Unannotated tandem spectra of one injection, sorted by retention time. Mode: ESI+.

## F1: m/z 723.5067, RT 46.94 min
104.107 44
124.999 70
146.981 294
184.072 999
185.075 242
186.076 150
450.296 46
476.312 35
500.477 85
540.471 720
664.460 36

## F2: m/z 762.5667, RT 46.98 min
184.018 437
577.541 90
621.509 610
704.549 999
706.496 48

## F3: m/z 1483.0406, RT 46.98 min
704.518 672
705.566 622
718.637 80
719.641 102
728.562 77
729.584 71
754.496 96
755.533 84
778.535 751
779.594 999
792.654 76
793.585 124
804.612 39
805.556 55
888.690 35
961.710 35
962.618 54
1424.045 94

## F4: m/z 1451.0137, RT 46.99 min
677.875 254
704.453 239
705.511 999
718.589 212
719.612 199
720.596 194
722.723 149
723.917 139
727.533 310
728.364 133
730.571 367
746.613 563
747.515 736
749.912 154
761.732 219
816.682 179
835.680 166
882.651 374
888.605 270
957.784 223
1132.727 178
1392.149 195

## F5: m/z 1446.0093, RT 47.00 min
678.628 77
679.505 61
692.544 44
704.643 906
706.715 56
717.581 54
718.546 155
728.556 41
732.764 70
741.725 67
742.658 999
743.551 77
745.630 45
754.500 40
756.670 200
766.673 61
767.653 87
768.659 97
928.926 45
1094.201 46
1263.006 47
1386.909 105

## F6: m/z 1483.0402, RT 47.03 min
704.540 705
705.580 750
706.555 129
707.650 52
718.645 106
719.646 92
720.602 34
778.643 64
779.570 154
780.611 999
781.585 935
794.717 104
795.650 119
887.766 43
888.626 50
963.675 46
964.628 44
1425.965 120

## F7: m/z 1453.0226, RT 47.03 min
380.995 198
678.356 829
679.588 834
701.491 295
704.668 339
705.667 392
718.440 152
747.715 227
748.818 277
749.650 786
758.444 152
774.745 999
775.607 523
788.521 107
862.453 185
863.692 235
883.505 185
913.628 287
957.698 293
1200.094 158
1393.969 197
1416.738 133

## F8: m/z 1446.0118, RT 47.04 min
472.301 113
681.648 129
704.598 999
705.645 328
718.731 287
719.346 182
720.510 999
721.567 126
728.543 445
729.414 79
731.530 85
734.774 214
742.652 139
743.543 343
744.601 877
768.644 107
879.459 112
887.738 114
911.488 125
927.946 123
1079.650 190
1388.905 385

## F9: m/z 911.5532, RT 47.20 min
98.983 65
143.084 83
183.115 108
184.072 800
185.131 84
210.125 67
213.162 73
269.224 231
283.239 154
293.224 400
311.234 673
341.302 999
367.260 916
385.269 105
395.312 97
396.362 69
503.745 66
528.259 70
644.697 70
651.528 633
669.542 99
728.508 69

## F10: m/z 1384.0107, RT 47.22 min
678.476 551
679.505 913
680.505 544
692.599 91
693.486 120
694.510 77
704.496 667
705.519 999
706.516 618
718.513 78
719.496 142
720.660 76
861.603 31
862.618 39
863.586 54
888.646 60
889.769 48
1323.924 43
1325.037 85

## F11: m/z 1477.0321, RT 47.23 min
495.368 47
701.498 152
704.607 999
705.533 843
721.364 35
724.586 35
728.592 117
729.326 55
750.634 110
751.569 50
764.653 69
774.611 573
775.668 792
778.637 96
788.587 66
789.628 128
887.688 52
958.728 44
961.601 154
1206.651 38
1226.825 40
1420.080 49

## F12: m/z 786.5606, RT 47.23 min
184.026 115
601.553 999
645.507 580
728.564 77

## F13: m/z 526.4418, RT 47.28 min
229.158 999
263.224 59
337.258 599
385.307 50
491.413 762
508.503 50
509.422 501

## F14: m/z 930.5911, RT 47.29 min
341.172 78
469.102 94
470.266 155
483.384 275
484.354 282
579.627 80
609.621 221
625.391 77
631.648 78
653.635 130
670.639 77
693.473 66
736.623 224
745.756 74
856.572 62
872.553 999
873.324 92
894.667 108
898.561 75
912.510 377
913.659 63
914.615 58

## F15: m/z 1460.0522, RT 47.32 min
704.564 544
705.556 941
706.584 421
718.637 92
719.548 155
720.725 66
728.570 69
729.656 122
730.647 246
731.516 125
732.579 77
744.606 63
754.592 570
755.583 999
756.534 742
768.705 114
769.666 167
770.597 79
888.794 87
937.950 55
938.712 55
1401.034 155

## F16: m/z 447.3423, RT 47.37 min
85.072 141
99.075 147
141.072 603
148.941 120
289.063 999
307.189 221
429.395 30

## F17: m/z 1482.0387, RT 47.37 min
704.588 61
728.523 934
742.559 107
754.535 999
768.622 134
778.593 97
804.545 49
911.650 43
937.617 43
1423.094 44

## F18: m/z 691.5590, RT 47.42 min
183.977 999
184.989 312
185.974 138
522.419 152
567.468 42
673.530 155

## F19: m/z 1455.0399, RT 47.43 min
701.563 625
726.567 55
727.658 40
728.577 56
733.536 33
751.578 99
754.608 773
768.530 91
937.563 999
1396.020 39

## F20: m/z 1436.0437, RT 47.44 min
680.536 41
704.530 740
705.527 947
706.522 668
707.499 64
718.526 82
719.512 155
720.540 87
728.550 50
729.570 46
730.561 650
731.567 999
732.519 670
744.596 110
745.555 119
746.572 119
888.623 54
889.622 55
913.619 40
914.571 72
915.574 47
1377.085 130

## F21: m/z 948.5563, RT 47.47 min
367.364 140
489.294 66
515.926 42
526.689 66
603.689 107
606.297 70
625.700 60
653.655 80
675.571 97
687.035 56
720.352 73
749.752 49
752.644 69
754.666 999
784.519 58
807.682 50
843.934 154
852.280 78
888.694 52
930.789 144
931.744 71
932.536 74

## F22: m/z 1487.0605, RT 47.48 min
705.548 56
730.550 390
731.572 752
732.573 788
733.548 486
744.634 52
745.638 115
746.606 139
747.668 57
754.545 443
755.557 999
756.544 807
757.526 427
768.578 55
769.589 120
770.681 93
781.615 79
782.592 99
783.567 81
915.646 71
938.582 51
1427.961 142

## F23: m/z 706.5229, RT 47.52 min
183.981 999
184.978 280
185.991 106

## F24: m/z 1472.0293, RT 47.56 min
692.542 280
705.958 165
706.682 182
714.396 141
716.591 264
717.800 323
718.674 730
720.547 155
726.719 173
730.504 999
731.567 125
742.554 832
743.587 263
754.581 985
755.544 187
756.620 417
768.697 503
780.602 472
781.651 256
950.653 159
966.721 136
1413.092 153

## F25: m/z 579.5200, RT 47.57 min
135.061 75
136.063 70
137.047 85
149.101 93
151.026 65
152.133 73
165.048 60
222.160 59
239.172 333
240.139 447
241.201 171
247.223 136
248.151 243
265.175 651
266.184 999
267.203 517
321.229 174
322.319 391
323.267 245
504.606 61
505.458 302
523.589 68

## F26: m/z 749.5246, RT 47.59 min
184.013 999
184.958 124
186.074 52
339.256 44
364.249 156
365.338 165
385.203 48
386.287 71
388.218 200
389.439 208
496.356 106
497.424 229
564.374 94
567.552 80
577.527 563
607.561 65
608.607 186
637.608 57
651.738 63
690.510 472
691.497 639
731.559 218

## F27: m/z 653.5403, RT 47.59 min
145.004 223
157.084 209
159.033 201
161.120 203
171.075 188
173.080 187
185.052 226
201.098 222
203.067 251
213.107 197
265.204 456
297.201 191
321.349 262
339.330 519
341.320 608
342.331 859
343.266 471
371.234 999
529.608 176
579.481 230
597.427 267
635.603 188

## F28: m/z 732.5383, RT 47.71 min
183.997 999
184.973 264
185.993 132

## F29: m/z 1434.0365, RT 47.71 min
679.612 34
704.556 874
705.565 36
718.591 133
730.550 999
744.605 110
754.627 39
755.696 37
756.637 34
913.653 36
1375.091 31

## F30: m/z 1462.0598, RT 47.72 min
705.686 32
706.698 39
729.884 32
730.568 593
731.564 999
732.547 630
733.456 34
744.593 82
745.557 142
746.572 90
756.607 31
757.604 35
913.594 37
914.672 60
915.652 54
1403.089 61

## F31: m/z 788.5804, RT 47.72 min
183.986 412
603.502 999
647.485 254
730.510 407
770.683 53

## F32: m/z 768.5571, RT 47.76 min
183.974 999
197.942 133
361.291 81
364.328 53
405.271 70
408.182 37
551.541 319
585.549 41
627.538 248
644.507 37
709.377 274
750.592 93

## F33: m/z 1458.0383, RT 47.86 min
704.505 857
718.535 150
728.508 731
730.476 762
742.598 117
744.622 96
754.503 999
755.238 33
768.539 115
780.467 55
887.612 37
911.630 32
913.518 56
937.623 67
1398.894 93

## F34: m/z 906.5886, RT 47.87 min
324.234 125
341.081 193
355.095 263
406.047 129
410.036 148
429.206 999
488.161 170
595.590 147
609.511 153
627.724 132
628.614 143
629.707 270
646.669 239
661.509 124
698.295 146
740.755 141
778.449 202
847.880 156
848.738 251
870.487 180
876.575 120
888.667 372

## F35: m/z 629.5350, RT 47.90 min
203.116 42
269.198 38
270.274 46
271.182 30
341.311 531
342.306 999
343.277 579

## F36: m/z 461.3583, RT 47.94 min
85.108 220
99.073 283
113.127 89
141.082 619
148.997 71
155.116 584
289.134 999
303.170 737
307.155 333
321.220 203

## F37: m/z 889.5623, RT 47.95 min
341.366 49
342.277 31
343.303 39
344.241 36
627.539 182
628.565 279
629.562 999
703.553 60
704.577 707
871.612 71

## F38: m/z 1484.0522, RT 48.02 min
704.497 97
730.551 972
731.229 41
744.584 139
754.565 999
768.565 153
780.659 82
913.676 68
937.632 54
1425.078 53

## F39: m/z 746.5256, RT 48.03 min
184.031 999
687.468 104
728.553 616

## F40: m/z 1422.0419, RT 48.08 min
692.515 818
693.504 769
704.530 269
706.583 130
707.526 112
718.570 30
719.638 200
730.556 955
731.527 999
744.552 96
745.552 149
875.642 32
876.641 49
887.635 120
913.758 57
914.685 57
1363.969 111

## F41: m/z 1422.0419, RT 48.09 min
692.498 851
706.521 130
730.533 999
744.525 126
875.665 44
913.579 48
1362.990 53

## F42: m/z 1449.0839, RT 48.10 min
719.612 575
730.553 999
731.541 35
733.694 45
744.665 75
913.603 383

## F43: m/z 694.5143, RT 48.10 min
124.999 36
184.072 999
185.076 246
186.076 118

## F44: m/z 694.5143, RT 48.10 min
184.005 818
184.997 333
186.086 150
336.171 999
359.194 375
676.664 134

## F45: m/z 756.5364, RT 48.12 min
183.995 999
184.982 293
185.993 115

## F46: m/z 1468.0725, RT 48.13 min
730.594 493
731.448 35
732.543 33
734.726 42
736.775 51
738.627 999
739.604 31
744.629 82
752.537 108
764.584 32
824.763 32
913.626 110
1409.003 64

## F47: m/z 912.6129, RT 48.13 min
653.622 241
654.593 43
727.564 107
728.572 999
729.402 42
730.603 439
731.469 46
815.670 51
855.621 196
877.490 35
895.447 273
896.571 120

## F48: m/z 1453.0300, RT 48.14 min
692.484 178
693.622 172
719.683 757
720.727 669
721.565 651
722.676 822
723.632 175
731.532 957
732.622 999
733.729 753
734.557 444
735.862 188
747.437 123
748.482 157
760.534 170
858.694 124
913.653 138
914.701 176
915.652 751
916.592 438
917.742 333
1087.884 127

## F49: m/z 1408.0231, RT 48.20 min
678.548 805
692.614 150
704.512 569
716.603 72
718.560 68
730.555 999
744.667 107
861.675 49
887.600 40
913.628 70
1349.054 57

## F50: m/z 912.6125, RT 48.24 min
650.573 55
652.517 130
727.568 999
854.572 175
894.647 73

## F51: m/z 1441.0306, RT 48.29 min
662.512 999
692.719 118
704.419 220
708.590 225
711.466 150
712.627 93
716.850 89
718.521 97
721.526 113
722.740 72
726.559 81
730.637 295
732.471 105
738.472 532
744.666 83
750.474 94
779.642 240
780.584 989
794.552 215
804.674 80
913.497 73
1382.986 137

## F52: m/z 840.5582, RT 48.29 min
652.620 57
653.583 376
654.607 238
655.590 999
822.550 32

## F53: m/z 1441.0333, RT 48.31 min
662.811 132
693.618 124
694.717 129
705.712 285
719.708 312
720.678 276
721.586 999
722.653 255
724.587 153
731.490 293
736.444 144
748.557 168
749.591 415
762.525 76
772.684 186
903.829 64
904.520 101
905.422 238
919.709 68
1084.722 57
1187.968 100
1258.202 85

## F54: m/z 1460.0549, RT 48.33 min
730.592 999
731.560 936
744.574 137
745.560 148
913.622 45
914.630 68
1402.067 46

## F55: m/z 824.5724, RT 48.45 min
184.011 999
496.371 107
497.390 71
498.314 44
577.542 37
639.595 201
652.536 112
806.580 931

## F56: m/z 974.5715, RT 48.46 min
330.336 74
341.364 70
354.264 81
391.016 106
492.365 91
508.440 135
517.131 83
524.352 79
527.371 109
589.364 125
607.622 109
627.634 999
711.804 186
736.805 69
748.805 83
762.457 78
772.328 70
780.734 742
782.830 98
916.949 329
956.750 521
957.939 129

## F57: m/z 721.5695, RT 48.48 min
124.999 33
184.072 999
185.075 249
186.076 112

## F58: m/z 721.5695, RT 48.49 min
183.994 999
184.996 323
186.006 132
703.544 292

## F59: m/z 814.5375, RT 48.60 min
184.029 115
627.602 127
628.548 164
629.522 999

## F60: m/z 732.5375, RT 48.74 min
184.031 999
185.026 264
186.052 119

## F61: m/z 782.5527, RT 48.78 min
184.029 999
185.008 256
186.015 103

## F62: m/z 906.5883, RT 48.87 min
355.049 182
429.129 551
430.142 190
552.387 180
569.291 196
602.306 167
606.322 285
621.184 211
627.693 195
629.482 205
644.369 165
646.578 189
721.547 450
734.508 157
779.865 158
783.719 191
830.719 144
834.794 174
846.549 431
848.550 154
871.755 144
888.775 999

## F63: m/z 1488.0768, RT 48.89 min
730.572 645
731.558 866
732.554 544
744.579 73
745.577 150
746.580 82
756.579 580
757.585 999
758.594 694
770.563 80
771.569 126
772.648 86
914.726 40
915.618 32
940.680 62
941.751 35
1429.048 162

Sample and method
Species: Mus musculus
Method: LC-MS/MS lipidomics, HSS T3 column, Velos Orbitrap, positive mode
Strain: C57BL/6J
Material: lung
Dataset: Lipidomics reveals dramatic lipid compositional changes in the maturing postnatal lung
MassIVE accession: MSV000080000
